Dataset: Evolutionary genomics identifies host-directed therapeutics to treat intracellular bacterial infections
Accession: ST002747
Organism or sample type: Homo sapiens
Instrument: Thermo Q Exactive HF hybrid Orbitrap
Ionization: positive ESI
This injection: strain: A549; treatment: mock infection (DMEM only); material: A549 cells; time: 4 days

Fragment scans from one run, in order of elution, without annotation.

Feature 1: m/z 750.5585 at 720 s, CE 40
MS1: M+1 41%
mz = [88.113]
intensity = [100]

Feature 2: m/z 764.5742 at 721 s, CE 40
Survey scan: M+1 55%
mz = [60.082,102.128]
intensity = [9,100]

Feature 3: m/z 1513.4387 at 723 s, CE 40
mz = [105.070,107.086,109.102,119.086,121.102,123.117,133.101,135.117,147.117,149.133,161.133,175.148,189.164,203.180,215.180,243.211,369.352,370.355]
intensity = [10,8,14,9,7,5,8,12,21,8,17,8,4,4,4,5,100,37]

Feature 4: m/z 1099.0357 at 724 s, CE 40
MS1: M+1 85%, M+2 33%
mz = [85.102,102.128]
intensity = [7,100]

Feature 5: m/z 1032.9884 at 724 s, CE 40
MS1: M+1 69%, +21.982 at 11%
mz = [88.113,102.128]
intensity = [100,3]

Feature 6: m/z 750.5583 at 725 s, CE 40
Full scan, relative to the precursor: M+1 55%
mz = [88.113]
intensity = [100]

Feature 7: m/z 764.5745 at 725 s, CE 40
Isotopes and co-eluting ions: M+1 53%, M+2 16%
mz = [60.082,102.128]
intensity = [9,100]

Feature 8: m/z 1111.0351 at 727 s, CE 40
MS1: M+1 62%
mz = [88.113,102.128,301.798]
intensity = [100,6,4]

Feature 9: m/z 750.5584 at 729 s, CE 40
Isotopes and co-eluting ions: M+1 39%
mz = [88.113]
intensity = [100]

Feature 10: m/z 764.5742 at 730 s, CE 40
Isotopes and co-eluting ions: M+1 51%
mz = [60.082,102.128]
intensity = [9,100]

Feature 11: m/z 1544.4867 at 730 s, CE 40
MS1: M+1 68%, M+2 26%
mz = [107.086,109.102,119.086,121.102,123.117,133.101,135.117,147.117,149.133,161.133,175.148,189.164,203.180,215.179,243.211,259.242,369.352,370.355]
intensity = [7,12,8,7,5,8,13,20,7,17,7,3,3,4,5,3,100,35]

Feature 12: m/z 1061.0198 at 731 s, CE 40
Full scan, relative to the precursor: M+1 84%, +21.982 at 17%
mz = [88.113,102.128]
intensity = [100,11]

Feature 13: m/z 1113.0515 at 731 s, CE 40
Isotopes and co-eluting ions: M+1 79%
mz = [88.113,102.128,301.796]
intensity = [100,5,3]

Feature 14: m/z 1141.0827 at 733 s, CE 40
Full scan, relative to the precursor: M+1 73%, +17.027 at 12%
mz = [88.113,102.128]
intensity = [100,6]

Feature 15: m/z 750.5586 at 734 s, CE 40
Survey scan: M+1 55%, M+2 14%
mz = [88.113]
intensity = [100]

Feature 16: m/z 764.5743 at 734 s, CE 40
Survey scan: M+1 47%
mz = [60.082,102.128]
intensity = [8,100]

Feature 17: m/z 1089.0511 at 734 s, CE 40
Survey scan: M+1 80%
mz = [88.113,102.128]
intensity = [100,11]

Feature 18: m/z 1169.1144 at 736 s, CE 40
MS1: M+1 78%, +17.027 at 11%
mz = [88.113,102.128]
intensity = [100,7]

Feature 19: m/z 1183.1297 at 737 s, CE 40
mz = [85.102,88.113,102.128]
intensity = [7,4,100]

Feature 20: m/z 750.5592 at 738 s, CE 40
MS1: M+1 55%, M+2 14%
mz = [88.113]
intensity = [100]

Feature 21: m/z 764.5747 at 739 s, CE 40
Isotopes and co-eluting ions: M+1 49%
mz = [60.082,102.128]
intensity = [9,100]

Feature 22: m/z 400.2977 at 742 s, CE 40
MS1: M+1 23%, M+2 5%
mz = [88.113,102.129,301.787,381.008]
intensity = [100,5,6,4]

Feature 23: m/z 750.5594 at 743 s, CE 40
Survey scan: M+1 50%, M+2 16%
mz = [88.113]
intensity = [100]

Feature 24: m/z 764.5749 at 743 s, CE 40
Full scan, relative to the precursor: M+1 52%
mz = [60.082,102.128]
intensity = [9,100]

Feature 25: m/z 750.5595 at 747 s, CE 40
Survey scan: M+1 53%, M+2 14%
mz = [88.113]
intensity = [100]

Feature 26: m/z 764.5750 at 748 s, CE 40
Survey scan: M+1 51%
mz = [60.082,102.128]
intensity = [9,100]

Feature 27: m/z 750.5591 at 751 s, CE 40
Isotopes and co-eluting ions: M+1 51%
mz = [88.113]
intensity = [100]

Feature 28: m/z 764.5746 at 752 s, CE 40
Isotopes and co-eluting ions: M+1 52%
mz = [60.082,102.128]
intensity = [9,100]

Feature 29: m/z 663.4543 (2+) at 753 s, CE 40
mz = [102.128,147.117,251.047,307.108,327.033,327.078,356.780,371.767,383.141,384.773,412.771,439.204,495.266,551.329,607.392,620.904,663.454]
intensity = [7,3,10,2,4,90,9,4,51,3,2,89,84,65,100,4,60]

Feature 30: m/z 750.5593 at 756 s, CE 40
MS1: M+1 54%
mz = [88.113]
intensity = [100]

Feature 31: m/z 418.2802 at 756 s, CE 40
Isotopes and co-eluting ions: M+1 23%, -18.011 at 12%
mz = [86.096,88.113,90.107,102.128]
intensity = [4,100,4,7]

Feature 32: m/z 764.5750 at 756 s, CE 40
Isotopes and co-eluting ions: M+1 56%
mz = [60.082,102.128]
intensity = [10,100]

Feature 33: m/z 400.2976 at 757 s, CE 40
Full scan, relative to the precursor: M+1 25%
mz = [62.710,88.113,122.437,301.795]
intensity = [3,100,4,6]

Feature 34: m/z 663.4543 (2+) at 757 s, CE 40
mz = [102.128,147.117,251.047,327.033,327.078,356.781,371.769,383.141,384.775,399.763,439.204,495.267,551.233,551.330,607.392,620.914,663.454]
intensity = [8,5,10,3,92,7,7,57,2,3,91,91,3,58,100,4,57]

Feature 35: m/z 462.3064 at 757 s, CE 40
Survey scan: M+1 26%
mz = [88.113,102.128,301.800,397.107]
intensity = [100,5,6,4]

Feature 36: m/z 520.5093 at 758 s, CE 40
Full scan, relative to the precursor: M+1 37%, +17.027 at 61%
mz = [55.055,57.034,57.071,67.055,69.071,79.055,81.071,82.066,83.086,88.113,93.071,95.086,102.128,121.102,264.269,280.265,502.497,520.509]
intensity = [26,10,25,38,31,27,24,17,21,16,20,17,66,11,74,41,68,100]

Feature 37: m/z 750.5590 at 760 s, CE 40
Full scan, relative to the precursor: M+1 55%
mz = [88.113]
intensity = [100]

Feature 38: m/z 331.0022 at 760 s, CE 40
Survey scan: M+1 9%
mz = [76.084,83.953,86.954,88.113,98.985,100.989,102.128,113.060,174.992,176.990,209.836,237.179,271.184,283.850,301.779,301.811]
intensity = [2,2,2,2,100,4,3,13,6,8,3,2,3,2,4,3]

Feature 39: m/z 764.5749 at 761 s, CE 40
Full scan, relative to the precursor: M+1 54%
mz = [60.082,102.128]
intensity = [9,100]

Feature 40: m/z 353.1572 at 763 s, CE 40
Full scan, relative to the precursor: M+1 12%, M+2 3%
mz = [59.050,63.916,73.032,95.113,139.070,167.001,171.150,301.792,353.157]
intensity = [3,2,2,2,2,2,2,4,100]

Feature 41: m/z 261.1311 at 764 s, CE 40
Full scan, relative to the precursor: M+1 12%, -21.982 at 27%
mz = [69.011,79.145,107.968,147.644,261.132]
intensity = [2,2,18,2,100]

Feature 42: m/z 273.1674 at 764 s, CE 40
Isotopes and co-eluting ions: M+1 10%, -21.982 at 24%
mz = [90.977,151.867,207.918,273.167]
intensity = [3,2,2,100]

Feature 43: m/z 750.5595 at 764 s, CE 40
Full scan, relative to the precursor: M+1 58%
mz = [88.113]
intensity = [100]

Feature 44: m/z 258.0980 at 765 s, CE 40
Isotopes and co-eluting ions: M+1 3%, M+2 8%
mz = [53.914,61.901,93.058,106.066,186.058,187.931,240.086,258.095]
intensity = [2,2,14,50,20,2,6,100]

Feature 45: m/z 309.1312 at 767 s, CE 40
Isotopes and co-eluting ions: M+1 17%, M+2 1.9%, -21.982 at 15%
mz = [59.050,90.977,184.906,252.292,301.799,309.131]
intensity = [17,11,8,7,8,100]

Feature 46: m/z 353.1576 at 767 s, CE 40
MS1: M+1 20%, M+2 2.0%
mz = [72.038,80.949,90.977,301.794,353.158]
intensity = [4,10,10,6,100]

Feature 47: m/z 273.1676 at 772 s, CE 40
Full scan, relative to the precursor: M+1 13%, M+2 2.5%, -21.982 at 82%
mz = [72.891,90.978,167.832,241.197,273.167]
intensity = [4,10,5,5,100]

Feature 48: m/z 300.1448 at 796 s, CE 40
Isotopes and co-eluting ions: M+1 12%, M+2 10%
mz = [90.975,93.058,106.066,282.135,300.145]
intensity = [2,10,51,5,100]

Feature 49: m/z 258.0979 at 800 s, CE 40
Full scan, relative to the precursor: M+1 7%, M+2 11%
mz = [93.058,106.066,186.059,240.089,258.097]
intensity = [10,45,6,6,100]

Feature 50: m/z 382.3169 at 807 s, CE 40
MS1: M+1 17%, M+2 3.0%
mz = [142.972,293.104,301.804,337.228,343.374]
intensity = [65,68,100,82,71]

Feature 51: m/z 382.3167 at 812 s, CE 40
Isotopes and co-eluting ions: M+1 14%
mz = [68.604,72.223,101.061,198.957,256.393,301.797]
intensity = [56,73,67,50,57,100]

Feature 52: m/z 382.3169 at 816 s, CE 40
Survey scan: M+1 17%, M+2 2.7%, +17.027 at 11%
mz = [51.745,58.702,60.518,60.645,80.389,106.155,108.790,123.496,125.561,128.518,163.811,211.700,301.793]
intensity = [26,27,29,24,27,26,26,29,27,30,29,33,100]

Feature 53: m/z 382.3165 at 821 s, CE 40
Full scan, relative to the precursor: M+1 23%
mz = [51.958,95.037,182.092,210.017,301.774,301.809]
intensity = [73,63,69,100,84,77]

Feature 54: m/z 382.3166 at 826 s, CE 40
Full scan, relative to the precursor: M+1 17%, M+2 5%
mz = [87.044,103.076,110.105,137.075,218.129,242.176,301.789,341.099]
intensity = [45,43,46,45,46,46,100,43]

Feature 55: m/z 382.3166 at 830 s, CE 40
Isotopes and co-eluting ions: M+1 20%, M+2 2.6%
mz = [173.927,301.782,305.724,357.048,378.760]
intensity = [85,100,82,97,82]

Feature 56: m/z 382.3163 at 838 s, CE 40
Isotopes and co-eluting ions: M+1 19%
mz = [73.434,109.801,166.797,275.300,301.803,345.579]
intensity = [51,53,59,58,100,56]

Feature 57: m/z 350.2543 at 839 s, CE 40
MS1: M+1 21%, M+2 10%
mz = [87.007,92.031,105.073,115.094,129.048,133.104,155.061,168.876,171.120,191.915,218.158,249.875,301.792,350.254]
intensity = [13,14,75,18,16,65,12,15,100,12,16,14,45,31]

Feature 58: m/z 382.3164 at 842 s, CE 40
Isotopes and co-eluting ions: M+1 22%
mz = [81.049,91.994,222.837,301.806]
intensity = [86,61,78,100]

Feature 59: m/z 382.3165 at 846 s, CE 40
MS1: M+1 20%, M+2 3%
mz = [98.234,141.687,145.941,199.232]
intensity = [83,85,81,100]

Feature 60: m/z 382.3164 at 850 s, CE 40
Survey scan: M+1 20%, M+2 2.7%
mz = [75.429,77.739,103.076,126.253,166.350,301.783,333.676]
intensity = [52,57,69,60,55,100,55]

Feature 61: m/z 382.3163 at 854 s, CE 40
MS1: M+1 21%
mz = [52.300,53.654,61.037,63.273,80.949,163.602,220.578,301.804]
intensity = [58,62,65,63,100,68,70,79]

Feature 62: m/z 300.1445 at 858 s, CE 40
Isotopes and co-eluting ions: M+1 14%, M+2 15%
mz = [89.060,93.058,106.066,300.145]
intensity = [2,7,41,100]

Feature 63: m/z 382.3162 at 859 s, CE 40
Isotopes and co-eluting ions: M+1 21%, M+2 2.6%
mz = [103.076,154.836,223.170,234.995,301.799,371.386]
intensity = [62,58,61,59,100,61]

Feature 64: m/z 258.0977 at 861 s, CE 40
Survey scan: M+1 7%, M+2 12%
mz = [93.058,106.066,186.059,258.097]
intensity = [11,43,4,100]

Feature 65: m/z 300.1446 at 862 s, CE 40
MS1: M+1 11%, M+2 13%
mz = [63.027,93.058,106.066,282.133,300.145]
intensity = [2,10,48,4,100]

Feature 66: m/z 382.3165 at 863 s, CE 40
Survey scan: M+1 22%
mz = [63.397,103.076,158.814,183.752,249.613,301.793]
intensity = [38,35,37,31,32,100]

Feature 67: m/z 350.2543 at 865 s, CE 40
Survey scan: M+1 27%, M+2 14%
mz = [56.050,79.018,105.073,107.054,109.033,133.104,156.120,171.120,218.157,221.259,301.798,350.254]
intensity = [14,15,88,18,14,88,20,100,22,14,24,63]

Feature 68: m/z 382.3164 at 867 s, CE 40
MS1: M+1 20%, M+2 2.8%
mz = [65.903,103.076,131.054,136.868,175.060,301.790]
intensity = [54,60,57,51,53,100]

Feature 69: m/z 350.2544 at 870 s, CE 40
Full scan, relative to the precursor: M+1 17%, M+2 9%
mz = [61.959,82.040,86.104,105.074,107.053,133.105,135.084,156.121,171.120,218.159,248.902,252.978,301.779,301.812,350.254]
intensity = [13,14,14,100,21,62,17,18,90,27,14,15,17,20,38]

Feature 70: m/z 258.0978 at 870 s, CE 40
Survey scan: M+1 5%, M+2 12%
mz = [93.058,106.066,135.967,166.199,186.058,258.097]
intensity = [13,47,5,5,9,100]

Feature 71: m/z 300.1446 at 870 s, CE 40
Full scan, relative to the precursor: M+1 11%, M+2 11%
mz = [86.020,93.058,106.066,282.135,300.145]
intensity = [2,8,41,3,100]

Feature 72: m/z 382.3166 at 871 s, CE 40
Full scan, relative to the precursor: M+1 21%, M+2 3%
mz = [86.017,114.021,252.301,307.262]
intensity = [97,100,93,98]

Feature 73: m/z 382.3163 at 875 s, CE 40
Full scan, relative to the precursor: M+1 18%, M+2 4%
mz = [79.003,116.089,123.848,301.780]
intensity = [71,64,57,100]

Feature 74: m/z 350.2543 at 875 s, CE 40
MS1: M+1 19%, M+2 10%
mz = [56.050,79.902,95.901,105.074,115.094,133.105,143.089,165.044,171.120,301.775,301.809,350.255]
intensity = [20,15,16,94,21,65,16,16,100,23,19,47]
